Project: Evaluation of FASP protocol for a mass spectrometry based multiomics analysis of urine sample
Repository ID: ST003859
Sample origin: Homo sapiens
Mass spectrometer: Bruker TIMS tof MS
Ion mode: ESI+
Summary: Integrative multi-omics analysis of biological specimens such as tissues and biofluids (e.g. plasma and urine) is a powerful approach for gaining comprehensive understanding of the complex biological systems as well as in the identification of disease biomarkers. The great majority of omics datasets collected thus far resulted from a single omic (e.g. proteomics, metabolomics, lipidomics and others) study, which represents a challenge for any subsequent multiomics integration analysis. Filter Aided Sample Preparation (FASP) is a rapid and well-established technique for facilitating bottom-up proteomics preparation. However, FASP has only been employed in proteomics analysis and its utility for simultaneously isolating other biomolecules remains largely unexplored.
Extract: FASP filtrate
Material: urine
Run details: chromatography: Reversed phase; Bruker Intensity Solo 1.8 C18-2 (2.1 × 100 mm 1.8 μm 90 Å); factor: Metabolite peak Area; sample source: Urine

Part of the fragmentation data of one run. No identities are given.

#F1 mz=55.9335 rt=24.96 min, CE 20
#m/z  Int.
49.6806  0.310
54.0777  0.310
55.9358  1.000

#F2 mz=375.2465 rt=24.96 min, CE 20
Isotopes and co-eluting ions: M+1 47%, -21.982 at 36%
#m/z  Int.
54.9073  0.018
113.0774  0.018
181.1607  0.018
184.8518  0.018
186.8703  0.142
192.8451  0.071
207.9975  0.018
218.9315  0.097
241.0478  0.095
267.8731  0.075
278.9093  0.055
280.7757  0.018
300.8072  0.018
345.8808  0.018
375.2458  1.000

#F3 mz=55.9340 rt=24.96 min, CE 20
#m/z  Int.
45.2540  1.000
49.9102  1.000
51.1931  1.000

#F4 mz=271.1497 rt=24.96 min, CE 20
#m/z  Int.
55.9336  1.000
58.0645  0.964
81.9516  0.164
98.0089  0.164
145.9660  0.818
155.0611  0.164
182.1227  0.600
191.1964  0.164
221.9374  0.218

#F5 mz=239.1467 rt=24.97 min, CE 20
#m/z  Int.
45.0321  1.000
53.1777  0.053
55.0156  0.053
64.3231  0.053
66.8586  0.053
90.3025  0.053
93.9730  0.053
94.2368  0.053
94.5513  0.053
118.0035  0.053
118.5916  0.053
136.9980  0.172
146.9746  0.201
156.0629  0.053
163.4927  0.053
186.4966  0.053
204.3281  0.053

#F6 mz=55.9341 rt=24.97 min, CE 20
#m/z  Int.
45.5314  0.096
53.0196  0.096
55.9329  1.000

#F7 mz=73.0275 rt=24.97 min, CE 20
#m/z  Int.
54.9108  1.000
59.3119  1.000

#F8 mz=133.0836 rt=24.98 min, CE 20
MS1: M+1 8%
#m/z  Int.
43.9835  0.800
44.9793  0.428
45.0332  1.000
59.0241  0.129

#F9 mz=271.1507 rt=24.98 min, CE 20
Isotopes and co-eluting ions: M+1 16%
#m/z  Int.
40.9696  0.750
115.0481  0.225
120.9499  0.850
179.9231  0.225
210.1428  0.225
213.0003  1.000
254.2442  0.675
254.2719  0.225

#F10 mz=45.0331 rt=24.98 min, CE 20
#m/z  Int.
43.4931  1.000

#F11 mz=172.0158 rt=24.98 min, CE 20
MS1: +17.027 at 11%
#m/z  Int.
69.9562  1.000
80.0322  0.265
82.9892  0.265
87.0409  0.265
94.1300  0.265
143.1396  0.265

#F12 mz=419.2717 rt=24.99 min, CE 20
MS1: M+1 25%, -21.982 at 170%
#m/z  Int.
105.0554  0.141
140.1430  0.141
142.0679  0.141
147.8564  0.141
227.1517  0.141
311.2877  0.625
362.9226  0.141
419.2696  1.000

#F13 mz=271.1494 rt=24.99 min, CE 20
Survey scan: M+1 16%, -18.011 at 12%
#m/z  Int.
55.0530  1.000
55.9332  0.392
90.9791  0.961
107.9275  0.608
118.9102  0.177
118.9201  0.549
180.0792  0.177
187.9417  0.177
213.8294  0.177
246.0895  0.373
254.2464  0.667

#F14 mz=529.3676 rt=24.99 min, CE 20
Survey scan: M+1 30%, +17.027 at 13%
#m/z  Int.
45.0331  1.000
128.9265  0.105
133.0822  0.582
165.0897  0.244
262.2380  0.105
271.1538  0.337
286.8315  0.314
302.1772  0.105
322.9815  0.256
352.0819  0.105
360.2096  0.384
366.2598  0.105
403.2279  0.326
430.8966  0.105
471.7961  0.395
475.8545  0.105

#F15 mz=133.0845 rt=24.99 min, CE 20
#m/z  Int.
42.7335  1.000
50.0858  1.000
83.9859  1.000
88.9101  1.000
113.2379  1.000
130.6760  1.000

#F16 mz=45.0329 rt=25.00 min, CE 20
#m/z  Int.
43.0195  1.000

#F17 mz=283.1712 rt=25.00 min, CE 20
#m/z  Int.
41.0378  0.598
43.0187  0.756
43.0536  0.366
45.0336  1.000
46.8732  0.110
55.0518  0.110
57.0689  0.585
69.0654  0.573
71.0487  0.756
81.3948  0.110
81.6829  0.110
83.0007  0.110
86.3209  0.110
87.3021  0.110
88.2327  0.110
91.3901  0.110
92.6324  0.110
107.0851  0.500
146.8949  0.476
152.4554  0.110
176.1567  0.110
181.1566  0.415

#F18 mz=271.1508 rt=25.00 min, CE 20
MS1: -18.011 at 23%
#m/z  Int.
44.0358  0.250
68.9124  0.250
73.0299  0.250
77.9231  0.250
117.1072  0.250
182.9973  0.250
207.0692  0.250
209.8331  0.250
216.8624  0.250
253.0353  0.250
254.2419  1.000

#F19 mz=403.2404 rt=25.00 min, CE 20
#m/z  Int.
93.0686  1.000
158.1274  1.000
173.7907  1.000
213.1381  1.000
271.0951  1.000
282.9949  1.000
285.8736  1.000
315.2329  1.000
369.9508  1.000
390.7249  1.000

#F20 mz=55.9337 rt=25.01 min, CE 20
#m/z  Int.
41.7122  0.035
47.7033  0.035
50.4357  0.035
55.9337  1.000

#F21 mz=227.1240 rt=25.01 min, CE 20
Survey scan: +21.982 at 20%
#m/z  Int.
45.0327  1.000
56.9630  0.330
151.1116  0.085
174.0540  0.085
192.9957  0.085

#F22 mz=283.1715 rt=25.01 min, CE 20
#m/z  Int.
40.5651  0.062
43.0528  0.340
45.0327  0.840
49.5976  0.062
51.8870  0.062
62.9751  0.062
67.1648  0.062
69.0690  0.444
69.1056  0.062
69.3907  0.062
72.0553  0.062
89.0593  1.000
100.7413  0.062
101.9468  0.299
119.6483  0.062
130.2469  0.062
138.1315  0.062
140.4167  0.062
150.1333  0.514
197.9133  0.062
223.2036  0.062
223.2311  0.174

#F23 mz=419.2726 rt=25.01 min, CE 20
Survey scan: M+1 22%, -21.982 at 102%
#m/z  Int.
43.0568  0.631
145.0296  0.474
158.0461  0.290
165.1488  0.118
193.0108  0.566
194.0190  0.118
196.8910  0.697
325.0585  0.118
329.8731  1.000
367.1206  0.118
388.3363  0.118
410.0398  0.118
419.2715  0.790

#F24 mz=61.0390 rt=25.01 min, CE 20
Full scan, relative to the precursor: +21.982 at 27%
#m/z  Int.
47.6490  1.000

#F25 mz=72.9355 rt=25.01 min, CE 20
#m/z  Int.
48.1102  1.000
61.7550  1.000
66.9820  1.000
68.2226  1.000

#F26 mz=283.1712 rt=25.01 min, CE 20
#m/z  Int.
41.0391  0.270
42.6267  0.042
43.0176  0.186
43.0537  0.488
44.0130  0.200
45.0329  1.000
45.0404  0.209
46.0357  0.116
57.0330  0.191
57.0688  0.386
62.0444  0.042
65.4498  0.042
67.0538  0.177
69.0687  0.219
73.0091  0.070
73.0273  0.163
81.2884  0.042
89.0598  0.135
104.6659  0.042
108.6425  0.042
115.1391  0.042
138.9678  0.191

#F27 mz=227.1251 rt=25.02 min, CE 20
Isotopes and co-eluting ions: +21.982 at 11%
#m/z  Int.
69.0744  0.909
71.0874  0.697
165.0661  1.000
170.8363  0.136
176.1191  0.136

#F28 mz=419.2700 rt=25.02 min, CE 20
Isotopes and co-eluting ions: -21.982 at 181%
#m/z  Int.
143.9758  0.158
220.1008  0.158
258.8674  0.368
265.2039  0.158
357.8565  0.491
419.2711  1.000

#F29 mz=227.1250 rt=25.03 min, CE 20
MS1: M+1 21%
#m/z  Int.
47.9011  0.188
61.9429  0.188
69.0705  0.875
84.9566  0.188
121.0758  1.000
129.8598  0.188
151.0365  0.667

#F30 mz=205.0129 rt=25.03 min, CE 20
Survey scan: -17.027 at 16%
#m/z  Int.
40.0104  0.188
58.0284  1.000
84.9617  0.333
100.9413  0.812
117.9097  0.188

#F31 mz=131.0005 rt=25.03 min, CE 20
#m/z  Int.
48.9269  0.180
49.4936  0.180
56.9645  1.000
115.0619  0.960
121.4205  0.180

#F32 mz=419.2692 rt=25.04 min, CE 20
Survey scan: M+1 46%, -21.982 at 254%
#m/z  Int.
61.0381  0.150
64.0813  0.050
118.0479  0.050
120.8824  0.050
194.8123  0.050
206.9335  0.161
217.0337  0.050
230.9404  0.244
251.2134  0.050
297.3010  0.050
311.9542  0.050
316.0371  0.050
362.8764  0.111
383.3288  0.050
399.4409  0.050
409.3430  0.050
419.2709  1.000

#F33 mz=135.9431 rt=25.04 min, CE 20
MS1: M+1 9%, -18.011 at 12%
#m/z  Int.
41.3982  1.000
49.4892  1.000
50.8036  1.000
60.2744  1.000
63.6893  1.000
87.0086  1.000
93.0686  1.000
93.4086  1.000

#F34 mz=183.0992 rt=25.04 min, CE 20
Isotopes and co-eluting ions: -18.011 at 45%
#m/z  Int.
58.9252  1.000
97.5147  1.000
98.2845  1.000
117.2637  1.000
124.6368  1.000
131.3380  1.000
139.4963  1.000
163.4243  1.000

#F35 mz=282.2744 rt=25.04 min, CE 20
#m/z  Int.
43.0556  0.371
45.0357  1.000
63.9203  0.101
77.0365  0.584
122.1003  0.337
123.9850  0.101
130.1501  0.101
131.8609  0.101
215.0377  0.101
241.2549  0.101

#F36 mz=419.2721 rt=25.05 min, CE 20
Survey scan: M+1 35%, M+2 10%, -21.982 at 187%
#m/z  Int.
61.0394  0.700
80.0532  0.112
127.8632  0.425
147.0035  0.650
265.0759  0.112
305.2230  0.112
329.9201  0.600
331.3283  0.112
360.2202  0.375
379.2960  0.112
386.7521  0.112
419.2705  1.000

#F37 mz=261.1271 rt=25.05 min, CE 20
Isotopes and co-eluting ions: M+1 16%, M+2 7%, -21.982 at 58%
#m/z  Int.
71.0767  0.180
100.0484  0.180
101.9692  0.180
141.9646  0.480
155.8626  0.180
174.9657  0.760
261.1260  1.000

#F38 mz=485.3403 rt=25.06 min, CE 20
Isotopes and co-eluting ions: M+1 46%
#m/z  Int.
45.0332  1.000
49.0126  0.138
69.9969  0.138
112.1534  0.138
164.9184  0.769
242.7415  0.138
291.2318  0.400
303.0302  0.138
307.2449  0.523
389.1296  0.138
399.9782  0.138
411.4923  0.138

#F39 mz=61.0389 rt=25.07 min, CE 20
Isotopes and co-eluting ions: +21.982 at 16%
#m/z  Int.
60.9864  1.000

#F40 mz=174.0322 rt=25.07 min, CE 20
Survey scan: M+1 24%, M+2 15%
#m/z  Int.
58.0693  0.164
59.0473  1.000
82.8862  0.164
152.9993  0.164

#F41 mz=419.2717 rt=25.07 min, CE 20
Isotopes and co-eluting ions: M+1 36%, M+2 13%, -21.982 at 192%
#m/z  Int.
47.9729  0.084
66.0769  0.084
90.9969  0.084
143.8551  0.084
176.9612  0.308
191.9621  0.084
236.0444  0.084
257.0438  0.084
265.8208  0.308
291.8653  0.084
297.8616  0.720
332.7546  0.084
364.7394  0.084
373.3444  0.084
405.6721  0.084
419.2720  1.000

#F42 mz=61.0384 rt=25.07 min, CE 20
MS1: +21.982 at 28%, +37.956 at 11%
#m/z  Int.
40.7294  0.184
43.9891  1.000
59.3434  0.184

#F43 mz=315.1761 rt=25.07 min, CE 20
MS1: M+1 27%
#m/z  Int.
61.0418  0.638
93.9105  0.192
105.0698  1.000
137.0051  0.192
140.0202  0.192
149.9715  0.745
166.9307  0.851
174.8688  0.362
192.9122  0.660
214.9614  0.830
272.8476  0.532
288.7776  0.192

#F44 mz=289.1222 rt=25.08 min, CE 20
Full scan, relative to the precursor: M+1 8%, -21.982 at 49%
#m/z  Int.
54.9783  0.070
167.9152  0.271
188.9823  0.419
223.0768  0.070
245.9595  0.388
249.1302  0.070
250.2677  0.070
250.8175  0.070
274.2432  0.070
289.1222  1.000

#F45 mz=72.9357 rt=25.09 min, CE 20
#m/z  Int.
47.4864  0.084
55.9348  1.000
58.5229  0.084
59.6610  0.084
59.8943  0.084
72.9375  0.290

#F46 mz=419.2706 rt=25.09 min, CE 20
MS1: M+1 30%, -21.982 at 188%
#m/z  Int.
61.0862  0.110
93.0353  0.122
122.1159  0.110
144.8597  0.110
185.1874  0.110
263.7827  0.110
286.1341  0.110
338.6985  0.110
378.7085  0.110
402.9006  0.110
419.2727  1.000

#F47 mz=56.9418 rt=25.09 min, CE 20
#m/z  Int.
45.8863  1.000
47.0477  1.000
50.7733  1.000
51.2763  1.000
54.9038  1.000

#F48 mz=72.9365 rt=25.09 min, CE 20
#m/z  Int.
45.6333  0.120
51.7704  0.120
52.7544  0.120
55.9324  1.000
68.3057  0.120
72.9349  0.854

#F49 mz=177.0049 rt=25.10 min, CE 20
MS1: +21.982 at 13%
#m/z  Int.
53.0014  0.745
56.9655  1.000
61.0579  0.177
68.0150  0.177
71.9512  0.745
113.9935  0.177

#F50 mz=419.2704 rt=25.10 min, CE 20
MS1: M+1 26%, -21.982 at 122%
#m/z  Int.
44.0254  0.058
191.9447  0.058
199.7972  0.058
247.2558  0.058
266.8574  0.333
353.1503  0.058
373.3444  0.058
419.2725  1.000

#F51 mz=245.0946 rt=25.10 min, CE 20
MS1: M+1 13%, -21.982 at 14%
#m/z  Int.
41.0378  1.000
49.0677  0.231
61.0392  1.000
110.8919  0.231
160.0722  0.231
179.2028  0.231
183.0149  0.897
183.9703  0.513
192.2018  0.231
237.9075  0.231

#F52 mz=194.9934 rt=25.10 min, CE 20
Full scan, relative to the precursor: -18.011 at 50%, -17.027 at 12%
#m/z  Int.
45.0354  0.712
56.9644  1.000
77.0387  0.438
91.0538  0.781
149.1073  0.835
192.2235  0.123

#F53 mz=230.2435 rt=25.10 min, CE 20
#m/z  Int.
43.0536  1.000
44.0475  0.955
55.9687  0.205
186.9562  0.205
230.2461  0.545

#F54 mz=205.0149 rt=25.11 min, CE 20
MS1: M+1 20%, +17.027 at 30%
#m/z  Int.
74.9507  1.000
161.1378  0.184

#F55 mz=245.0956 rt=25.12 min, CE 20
#m/z  Int.
41.0370  0.645
48.5319  0.145
48.9862  0.145
57.0700  1.000
58.0678  0.693
68.3785  0.145
73.6760  0.145
84.9305  0.145
96.3109  0.145
97.6979  0.145
98.6323  0.145
101.6647  0.145
117.6657  0.145
119.0849  0.581
120.9774  0.823
155.9706  0.145
174.4710  0.145
189.8557  0.145
195.8447  0.145
222.1412  0.145
245.0951  0.726

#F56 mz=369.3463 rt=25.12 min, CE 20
#m/z  Int.
42.0407  0.246
45.0341  0.877
71.0826  0.277
85.9067  0.138
93.0669  1.000
205.8632  0.138
234.9687  0.138
247.9681  0.138
249.2167  0.569

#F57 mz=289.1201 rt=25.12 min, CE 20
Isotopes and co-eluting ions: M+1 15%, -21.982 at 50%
#m/z  Int.
69.9654  0.108
91.1019  0.108
110.9101  0.108
170.9001  0.422
172.0178  0.458
178.9168  0.542
183.9852  0.108
184.2048  0.108
193.1950  0.494
275.8019  0.108
280.1519  0.108
289.1222  1.000

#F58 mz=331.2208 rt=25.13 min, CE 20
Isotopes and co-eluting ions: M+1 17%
#m/z  Int.
56.9427  0.227
57.0718  0.990
71.0846  0.794
130.9762  0.361
150.9112  0.309
151.9745  0.093
164.9816  0.516
166.9028  0.505
182.9721  0.443
192.9305  0.309
209.9350  0.598
212.9242  0.330
228.9789  0.402
229.8888  0.093
257.2457  0.464
259.2989  0.093
266.2236  0.093
274.9308  0.093
279.0113  0.093
305.1571  0.093
313.2688  0.392
331.2229  1.000

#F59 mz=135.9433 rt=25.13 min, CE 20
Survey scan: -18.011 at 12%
#m/z  Int.
43.0167  0.531
44.7879  0.184
53.7822  0.184
55.9348  1.000
59.5833  0.184
69.6738  0.224
79.6193  0.184
80.8384  0.184
84.2280  0.184
100.5899  0.184
114.4201  0.184
118.1333  0.184

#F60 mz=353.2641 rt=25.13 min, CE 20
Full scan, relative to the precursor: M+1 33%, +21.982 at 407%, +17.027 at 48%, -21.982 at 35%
#m/z  Int.
45.0327  0.541
111.0674  0.243
121.0636  1.000
208.0156  0.243
228.0813  0.243
257.1924  0.243
303.0056  0.243
341.9634  0.243
353.2627  0.892
